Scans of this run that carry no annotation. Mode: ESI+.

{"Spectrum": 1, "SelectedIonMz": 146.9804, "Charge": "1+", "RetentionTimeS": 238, "ions": [[123.9645,100],[124.0150,43],[56.9653,20],[84.9598,17],[64.9276,16],[55.0548,9],[105.9538,9],[122.0194,8],[142.0257,7],[88.9529,5],[102.9704,5]]}

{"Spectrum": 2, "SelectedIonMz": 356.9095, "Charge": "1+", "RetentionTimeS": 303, "ions": [[90.9767,100],[220.9350,61],[288.9219,16]]}

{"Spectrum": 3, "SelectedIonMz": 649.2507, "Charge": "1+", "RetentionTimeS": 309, "ions": [[299.1385,100],[300.1437,12],[326.1258,11],[428.1566,7]]}

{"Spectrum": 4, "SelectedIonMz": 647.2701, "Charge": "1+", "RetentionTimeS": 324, "ions": [[299.1387,100],[301.1185,12],[300.1429,12],[647.2663,12],[255.1134,11],[443.1801,7],[190.0868,5],[115.0390,5],[327.1353,5],[271.1431,5]]}

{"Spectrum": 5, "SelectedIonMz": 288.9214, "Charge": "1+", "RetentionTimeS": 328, "ions": [[90.9767,100],[220.9349,26],[270.1849,8]]}

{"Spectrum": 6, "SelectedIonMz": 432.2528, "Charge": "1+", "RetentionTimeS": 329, "ions": [[331.1304,100],[387.1936,52],[175.0154,35],[105.0700,24],[90.9767,12],[275.0680,7],[332.1333,6],[231.0781,6],[232.9281,5],[119.0490,5]]}

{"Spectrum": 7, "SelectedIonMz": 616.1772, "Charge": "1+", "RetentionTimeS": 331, "ions": [[616.1774,100],[557.1644,47],[558.1674,11],[498.1473,11],[59.0496,5],[90.9769,3],[295.0431,3],[515.1155,3],[506.0022,3],[63.0306,2]]}

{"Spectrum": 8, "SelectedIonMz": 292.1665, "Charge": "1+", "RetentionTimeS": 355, "ions": [[292.1669,100],[90.9767,35],[278.0758,7],[140.0683,7],[220.7471,5],[62.0223,5],[53.9407,4]]}

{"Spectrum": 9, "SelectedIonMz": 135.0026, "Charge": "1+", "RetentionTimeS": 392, "ions": [[71.0294,100],[80.0345,29],[100.0061,26],[91.0007,11],[107.0493,10],[135.0032,8],[84.9594,8],[70.0162,6],[95.0188,5]]}

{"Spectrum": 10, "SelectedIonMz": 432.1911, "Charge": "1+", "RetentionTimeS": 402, "ions": [[391.1645,100],[90.9766,16],[392.1671,11],[335.1024,10],[391.1157,5]]}

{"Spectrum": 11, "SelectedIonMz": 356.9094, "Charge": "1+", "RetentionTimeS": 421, "ions": [[90.9766,100],[220.9348,60],[288.9212,22],[310.3465,5]]}

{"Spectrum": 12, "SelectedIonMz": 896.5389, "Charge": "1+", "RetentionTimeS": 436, "ions": [[146.9819,100],[86.0965,67],[645.4856,25],[184.0736,23],[828.5541,6],[85.1014,5],[646.4882,5],[105.0691,5],[471.1615,4]]}

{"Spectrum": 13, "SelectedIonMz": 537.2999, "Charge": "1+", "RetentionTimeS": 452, "ions": [[104.9923,100],[329.2422,30],[371.2538,27],[469.3129,21],[90.9767,19],[343.2585,18],[129.9875,9],[135.0025,8],[116.9921,7],[207.0241,5],[368.9370,4],[165.0133,4],[197.9752,4]]}

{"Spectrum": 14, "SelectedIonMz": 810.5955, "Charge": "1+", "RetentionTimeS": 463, "ions": [[184.0734,100],[146.9819,68],[86.0965,42],[185.0768,20],[186.0776,13],[627.5272,8],[124.9999,6],[95.0857,5]]}

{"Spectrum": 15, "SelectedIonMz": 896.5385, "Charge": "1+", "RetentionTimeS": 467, "ions": [[146.9818,100],[86.0965,62],[645.4857,24],[184.0733,11],[71.0732,8],[828.5544,8],[57.0704,4],[95.0855,4]]}

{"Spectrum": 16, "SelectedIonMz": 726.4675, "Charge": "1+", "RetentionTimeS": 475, "ions": [[86.0965,100],[146.9815,98],[542.4897,45],[184.0735,27],[543.4941,27],[543.4020,22],[666.4821,13],[667.4836,11],[544.5026,10],[544.4122,7],[125.0566,6],[291.8526,5],[71.0733,5]]}

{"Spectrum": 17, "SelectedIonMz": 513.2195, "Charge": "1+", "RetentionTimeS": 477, "ions": [[445.2326,100],[373.2116,66],[446.2347,14],[374.2141,9]]}

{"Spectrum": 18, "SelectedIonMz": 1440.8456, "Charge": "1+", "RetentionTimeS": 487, "ions": [[146.9818,100],[86.0965,63],[184.0736,34],[621.4882,29],[804.5442,6],[105.0701,4],[745.4738,4],[57.0703,4]]}

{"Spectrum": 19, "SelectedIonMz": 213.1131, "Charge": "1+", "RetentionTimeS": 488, "ions": [[213.1133,100],[88.0757,33],[129.0484,5],[72.0453,3],[86.0429,3],[145.0435,3]]}

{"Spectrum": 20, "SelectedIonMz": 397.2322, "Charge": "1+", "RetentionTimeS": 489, "ions": [[397.2327,100],[325.2110,67],[326.2148,8]]}

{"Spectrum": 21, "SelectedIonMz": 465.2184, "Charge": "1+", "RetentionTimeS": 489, "ions": [[397.2323,100],[325.2100,38],[398.2371,15]]}

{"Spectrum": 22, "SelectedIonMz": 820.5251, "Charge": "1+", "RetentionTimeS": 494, "ions": [[184.0735,100],[86.0966,63],[162.9560,32],[146.9820,20]]}

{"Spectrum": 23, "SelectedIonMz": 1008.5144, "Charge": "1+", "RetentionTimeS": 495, "ions": [[146.9819,100],[86.0965,68],[621.4823,22],[804.5439,8],[622.4908,7],[883.4521,7],[714.2800,6],[810.9174,6],[190.1176,5],[459.4963,5],[127.8461,5],[139.8250,5]]}

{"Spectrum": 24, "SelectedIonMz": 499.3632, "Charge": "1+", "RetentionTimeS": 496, "ions": [[499.3605,100],[226.9521,21],[90.9767,21],[158.9644,18],[218.1044,2]]}

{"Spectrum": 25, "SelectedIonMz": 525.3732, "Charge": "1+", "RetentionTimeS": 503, "ions": [[525.3759,100],[184.0738,11],[184.8893,9],[252.8774,8],[295.8579,8],[104.1069,8],[217.8080,8],[352.9919,8],[242.8446,7],[402.9145,7],[279.8777,6],[61.9632,6],[56.8896,5],[66.9526,5],[52.9267,5]]}

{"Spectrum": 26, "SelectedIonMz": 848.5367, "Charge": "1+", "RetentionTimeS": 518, "ions": [[146.9818,100],[184.0734,77],[86.0965,52],[597.4859,14],[185.0770,6],[57.0703,5],[780.5399,4],[124.9999,4],[410.4863,4],[95.0856,4]]}

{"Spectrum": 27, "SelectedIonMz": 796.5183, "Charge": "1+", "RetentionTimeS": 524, "ions": [[184.0733,100],[86.0964,39],[146.9813,23],[162.9558,13],[185.0771,5]]}

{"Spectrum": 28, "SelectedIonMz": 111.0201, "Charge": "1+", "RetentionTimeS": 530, "ions": [[88.0043,100],[97.0096,83],[87.0041,23],[89.0019,21],[98.0073,16],[106.0150,7],[70.0654,4]]}
